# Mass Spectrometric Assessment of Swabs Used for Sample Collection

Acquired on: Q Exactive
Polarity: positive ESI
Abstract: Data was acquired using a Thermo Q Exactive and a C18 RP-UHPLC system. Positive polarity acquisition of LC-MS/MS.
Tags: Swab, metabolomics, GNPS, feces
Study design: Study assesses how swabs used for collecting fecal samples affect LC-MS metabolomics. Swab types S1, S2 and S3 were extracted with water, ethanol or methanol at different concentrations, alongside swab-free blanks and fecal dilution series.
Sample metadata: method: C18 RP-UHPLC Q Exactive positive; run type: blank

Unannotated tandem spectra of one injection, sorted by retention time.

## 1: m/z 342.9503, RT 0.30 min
56.9651 <12>
115.0366 <8>
119.0018 <8>
145.0174 <9>
162.9906 <14>
163.0280 <100>
181.0383 <21>
210.9586 <33>
217.0386 <72>
228.9691 <56>
281.0000 <6>
299.0105 <47>
324.9916 <16>
342.9509 <7>

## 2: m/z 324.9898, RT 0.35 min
56.9654 <12>
100.9914 <9>
119.0017 <20>
128.9859 <12>
145.0179 <9>
146.9967 <21>
163.0280 <100>
173.0788 <32>
181.0383 <20>
217.0387 <60>
217.1050 <35>
235.0494 <10>
281.0003 <19>
299.0100 <18>

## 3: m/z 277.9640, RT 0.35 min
56.9653 <100>
100.9911 <32>
113.9641 <11>
119.0017 <13>
144.9812 <37>
162.9915 <67>
166.9688 <22>
177.0433 <12>
190.9858 <13>
221.0341 <30>
254.9471 <21>
254.9854 <30>
255.0220 <11>
272.9588 <39>

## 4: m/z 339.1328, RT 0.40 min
56.9653 <6>
100.9911 <2>
119.0017 <13>
137.0122 <3>
145.0181 <2>
163.0279 <38>
181.0383 <10>
189.0438 <33>
207.0543 <100>
208.0578 <2>
225.0653 <5>
257.0688 <2>
339.1329 <29>

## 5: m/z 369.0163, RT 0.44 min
119.0018 <15>
146.9968 <9>
163.0279 <52>
181.0389 <9>
189.0435 <33>
199.0938 <12>
207.0543 <100>
217.0391 <12>
217.1050 <44>
261.0649 <59>
261.1316 <17>
325.0266 <64>
351.1114 <17>
369.0192 <17>

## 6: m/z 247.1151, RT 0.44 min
56.9653 <1>
84.9597 <1>
97.0397 <2>
129.0528 <1>
133.0172 <1>
143.0018 <1>
149.0126 <1>
161.0120 <1>
215.0890 <1>
219.0179 <1>
226.8943 <1>
229.0685 <24>
230.0719 <1>
247.1156 <100>

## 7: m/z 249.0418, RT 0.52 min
116.9633 <26>
133.0174 <9>
134.9740 <20>
160.9898 <10>
176.9847 <13>
177.9919 <10>
179.0003 <83>
192.0075 <10>
196.0029 <11>
202.9998 <8>
205.0161 <87>
222.0188 <20>
225.9623 <13>
249.0420 <100>

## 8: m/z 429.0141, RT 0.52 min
116.9635 <2>
179.0002 <17>
205.0161 <25>
247.0483 <3>
248.0322 <5>
249.0421 <100>
250.0444 <5>
429.0151 <6>

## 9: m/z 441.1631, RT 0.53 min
133.0174 <21>
151.0276 <10>
177.0439 <34>
195.0544 <10>
203.0593 <8>
221.0699 <25>
233.0671 <3>
247.0489 <100>
248.0531 <3>
261.0290 <3>
261.2940 <3>
265.0597 <50>
343.1358 <3>
441.1651 <8>

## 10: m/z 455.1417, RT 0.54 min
79.0964 <4>
133.0171 <22>
151.0276 <9>
163.0262 <4>
177.0436 <57>
195.0546 <7>
203.0578 <5>
221.0706 <22>
247.0489 <100>
256.2046 <5>
261.0278 <8>
265.0592 <53>
279.0393 <5>
455.1461 <6>

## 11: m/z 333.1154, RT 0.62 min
51.5132 <5>
57.1434 <4>
74.2165 <5>
75.7338 <6>
80.4860 <5>
82.7729 <6>
261.1314 <78>
289.1253 <100>
333.1151 <13>

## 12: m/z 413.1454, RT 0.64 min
89.0602 <4>
199.0936 <4>
205.0172 <11>
238.9782 <3>
243.1206 <16>
261.1309 <30>
279.0614 <5>
305.1592 <19>
315.1781 <3>
330.1583 <3>
351.1151 <4>
395.1337 <9>
395.3690 <4>
413.1474 <100>

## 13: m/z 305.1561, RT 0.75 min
70.8784 <2>
133.0175 <5>
140.0293 <3>
177.9927 <3>
191.0594 <6>
196.0035 <6>
209.0705 <3>
218.0254 <3>
224.0286 <3>
243.1218 <4>
259.1155 <14>
262.0149 <4>
274.1284 <3>
305.1572 <100>

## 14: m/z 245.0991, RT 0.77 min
58.9048 <1>
141.0161 <13>
155.0327 <2>
164.9849 <6>
173.0421 <17>
213.0374 <9>
234.9024 <2>
235.7594 <2>
245.0999 <100>

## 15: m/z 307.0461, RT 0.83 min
116.9631 <9>
130.9789 <4>
134.9741 <5>
148.9898 <11>
179.0008 <18>
193.0157 <20>
205.0159 <32>
219.0314 <23>
222.0182 <5>
249.0421 <100>
250.0448 <5>
263.0211 <5>
263.0566 <9>
307.0474 <59>

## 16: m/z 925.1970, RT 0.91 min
54.9738 <3>
72.9489 <3>
72.9869 <3>
75.0196 <2>
198.8188 <3>
275.1108 <13>
297.0916 <100>
298.0948 <13>
306.1690 <3>
552.5171 <3>

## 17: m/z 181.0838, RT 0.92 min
81.1072 <4>
85.0653 <4>
90.9473 <6>
108.9710 <6>
123.0418 <100>
139.0519 <7>
174.9847 <6>
176.9809 <16>
181.0840 <48>

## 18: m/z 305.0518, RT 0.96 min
133.0173 <29>
151.0279 <15>
177.0436 <100>
192.0082 <17>
195.0541 <24>
203.0214 <6>
219.0327 <19>
222.0188 <44>
235.0858 <29>
235.9980 <14>
247.0474 <51>
261.0643 <11>
273.0946 <79>
305.0545 <66>

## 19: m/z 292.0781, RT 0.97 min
56.9653 <22>
133.0173 <61>
151.0280 <38>
163.0281 <14>
177.0436 <100>
195.0542 <21>
203.0590 <19>
207.0545 <19>
221.0700 <61>
233.0705 <13>
247.0855 <25>
265.0958 <15>
273.0943 <16>
292.0812 <15>

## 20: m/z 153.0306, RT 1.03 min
56.9653 <10>
98.0125 <16>
104.0304 <6>
107.9600 <9>
108.9612 <5>
109.9588 <17>
111.0203 <12>
111.9686 <7>
113.0360 <8>
120.0256 <23>
124.0281 <15>
133.0335 <100>
150.9916 <10>
153.0309 <16>

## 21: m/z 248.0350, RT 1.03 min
56.9653 <7>
84.9597 <5>
151.0278 <5>
160.9904 <5>
177.0431 <4>
177.9916 <5>
179.0001 <29>
191.0014 <100>
205.0153 <21>
222.0188 <5>
223.9694 <11>
224.9264 <4>
241.9797 <7>
248.0340 <22>

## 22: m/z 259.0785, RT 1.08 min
187.0578 <100>
188.0612 <3>
236.9882 <3>
259.0790 <68>

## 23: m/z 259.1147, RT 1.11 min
187.0579 <100>
188.0613 <3>
259.1153 <69>

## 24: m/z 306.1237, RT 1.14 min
133.0176 <5>
163.0282 <6>
177.0433 <13>
182.0679 <3>
189.0440 <4>
207.0538 <14>
217.1047 <4>
231.0839 <20>
233.0699 <44>
235.0850 <4>
251.0797 <27>
273.0943 <100>
274.0988 <17>
306.1234 <32>

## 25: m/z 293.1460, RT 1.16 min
87.0442 <3>
103.0391 <6>
259.1153 <14>
260.1187 <100>
261.1201 <26>
293.1464 <16>

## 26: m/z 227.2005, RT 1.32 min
57.0704 <5>
59.9088 <3>
136.9047 <71>
167.0754 <6>
188.9208 <8>
203.9379 <7>
216.9166 <7>
227.2008 <100>

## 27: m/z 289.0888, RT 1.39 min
167.0537 <2>
229.0505 <13>
231.0848 <9>
257.0638 <5>
289.0895 <100>

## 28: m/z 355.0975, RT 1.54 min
58.9611 <2>
74.0971 <2>
195.8937 <3>
250.9339 <2>
253.0650 <18>
280.0841 <3>
282.8449 <3>
311.0726 <14>
355.0984 <100>

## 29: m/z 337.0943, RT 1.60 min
116.9638 <3>
179.0005 <16>
193.0155 <3>
205.0163 <29>
219.0322 <3>
222.0183 <8>
231.0294 <3>
248.0343 <9>
249.0423 <44>
250.0454 <3>
263.0574 <22>
293.0683 <35>
318.1245 <3>
337.0938 <100>

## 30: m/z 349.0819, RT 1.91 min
119.0016 <4>
133.0176 <15>
151.0278 <10>
175.0283 <9>
177.0437 <29>
195.0546 <4>
203.0594 <11>
219.0550 <6>
221.0699 <29>
233.0698 <6>
247.0861 <6>
291.0747 <29>
317.1207 <62>
349.0836 <100>

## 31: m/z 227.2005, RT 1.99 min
57.0705 <6>
86.1095 <4>
95.0854 <4>
132.9040 <4>
136.9046 <51>
164.9004 <6>
188.9198 <5>
203.9396 <5>
216.9161 <6>
227.2007 <100>

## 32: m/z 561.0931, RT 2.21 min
179.0007 <2>
205.0166 <10>
248.0337 <3>
249.0433 <12>
293.0686 <13>
337.0960 <15>
381.1214 <100>
382.1236 <10>
561.0958 <2>

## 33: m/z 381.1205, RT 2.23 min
116.9635 <4>
134.9741 <2>
179.0004 <16>
205.0161 <28>
222.0189 <5>
248.0339 <6>
249.0422 <35>
275.0577 <4>
292.0604 <5>
293.0681 <28>
307.0839 <5>
337.0947 <30>
338.0972 <3>
381.1212 <100>

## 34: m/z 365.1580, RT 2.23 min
145.0176 <1>
163.0279 <9>
181.0388 <1>
189.0436 <7>
207.0544 <14>
233.0700 <18>
251.0806 <10>
259.0854 <2>
277.0958 <12>
303.1116 <1>
306.1601 <3>
321.1223 <11>
347.1688 <4>
365.1544 <100>

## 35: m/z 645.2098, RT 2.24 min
51.8962 <2>
79.0544 <5>
81.0337 <4>
101.0599 <4>
109.0643 <3>
207.0540 <7>
233.0691 <25>
251.0804 <13>
259.0856 <3>
277.0959 <14>
321.1216 <21>
365.1490 <100>
413.8225 <4>
645.2103 <6>

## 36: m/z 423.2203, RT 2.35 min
337.0946 <1>
347.1703 <3>
405.1737 <44>
406.1774 <5>
423.2260 <100>

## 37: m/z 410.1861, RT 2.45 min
163.0280 <17>
189.0434 <9>
207.0542 <25>
233.0700 <35>
234.0741 <5>
251.0804 <22>
259.0858 <6>
277.0957 <20>
278.0986 <4>
321.1213 <7>
365.1489 <11>
366.1532 <4>
391.1935 <4>
410.1861 <100>

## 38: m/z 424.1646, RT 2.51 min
89.0598 <4>
233.0687 <4>
349.1841 <5>
364.1656 <3>
365.1677 <21>
366.1694 <4>
391.1944 <100>
392.1978 <29>
393.2056 <5>
405.1730 <4>
424.1695 <28>

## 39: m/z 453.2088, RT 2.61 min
87.0441 <1>
163.0277 <2>
189.0444 <1>
207.0543 <3>
233.0699 <4>
251.0805 <3>
259.0849 <1>
275.1103 <1>
277.0949 <3>
321.1215 <1>
394.2134 <2>
409.1758 <1>
435.2198 <2>
453.2107 <100>

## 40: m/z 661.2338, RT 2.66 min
67.0546 <8>
79.0544 <18>
81.0338 <24>
81.0702 <11>
83.0494 <19>
91.0545 <9>
93.0700 <9>
95.0493 <9>
105.0702 <10>
131.0858 <10>
481.2628 <100>
482.2670 <8>
563.2683 <50>
581.2785 <12>

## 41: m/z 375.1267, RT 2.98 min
73.0286 <1>
89.0597 <3>
143.0336 <2>
245.0988 <2>
275.1098 <2>
303.1050 <62>
315.0853 <1>
375.1259 <100>

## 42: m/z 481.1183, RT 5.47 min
89.0599 <4>
171.1382 <9>
179.0004 <12>
229.0889 <4>
273.1141 <5>
275.1305 <30>
299.1294 <6>
301.1458 <84>
302.1492 <6>
319.1568 <100>
320.1597 <8>
355.1570 <5>
371.1526 <8>
481.1196 <16>

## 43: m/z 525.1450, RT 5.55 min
116.9635 <4>
134.9742 <2>
179.0004 <10>
205.0161 <7>
229.0890 <2>
231.1044 <2>
273.1143 <2>
275.1306 <10>
301.1459 <9>
319.1570 <11>
344.1771 <3>
345.1729 <100>
346.1760 <9>
525.1477 <5>

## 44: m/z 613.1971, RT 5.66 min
81.0337 <3>
89.0599 <6>
179.0005 <5>
205.0160 <9>
248.0339 <3>
249.0421 <9>
269.2111 <4>
275.1310 <3>
319.1572 <4>
345.1729 <12>
389.1989 <19>
432.2303 <3>
433.2253 <100>
434.2283 <10>

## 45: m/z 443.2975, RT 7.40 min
67.0546 <1>
73.0287 <1>
81.0701 <1>
87.0442 <1>
89.0599 <2>
95.0856 <1>
121.1017 <1>
370.2297 <1>
397.2921 <1>
443.2911 <100>

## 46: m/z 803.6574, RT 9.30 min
57.0704 <2>
81.0700 <3>
85.1012 <2>
87.0444 <2>
89.0597 <6>
95.0855 <4>
121.1015 <2>
133.1012 <2>
135.1173 <2>
227.2017 <2>
255.2320 <20>
283.2632 <100>
284.2663 <8>
311.2943 <17>

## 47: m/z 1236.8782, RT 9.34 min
57.0703 <4>
67.0545 <3>
81.0697 <2>
89.0598 <7>
91.9284 <8>
95.0856 <3>
133.0861 <4>
171.1371 <3>
199.1694 <16>
227.2010 <100>
228.2045 <9>
255.2315 <14>
516.1954 <2>
1082.5472 <2>

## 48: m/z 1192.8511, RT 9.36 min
57.0704 <3>
71.0859 <2>
81.0700 <2>
89.0598 <4>
95.0857 <3>
133.0858 <2>
199.1695 <13>
227.2009 <100>
228.2043 <7>
255.2319 <12>

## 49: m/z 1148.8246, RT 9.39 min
57.0704 <2>
89.0599 <3>
95.0855 <2>
199.1693 <13>
227.2009 <100>
228.2043 <7>
255.2320 <12>

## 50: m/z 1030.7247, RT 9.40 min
57.0704 <4>
71.0858 <3>
73.0287 <2>
87.0443 <3>
89.0601 <3>
95.0855 <3>
171.1380 <7>
199.1328 <3>
199.1695 <24>
227.2009 <100>
228.2041 <7>
255.2321 <10>
283.2626 <7>
285.2066 <7>

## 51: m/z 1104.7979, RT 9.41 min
57.0704 <3>
89.0598 <3>
95.0855 <2>
199.1694 <13>
227.2009 <100>
228.2042 <7>
255.2319 <12>

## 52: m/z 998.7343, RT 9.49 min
171.1380 <11>
199.1693 <10>
227.2008 <100>
228.2043 <5>
255.2319 <9>
283.2630 <9>
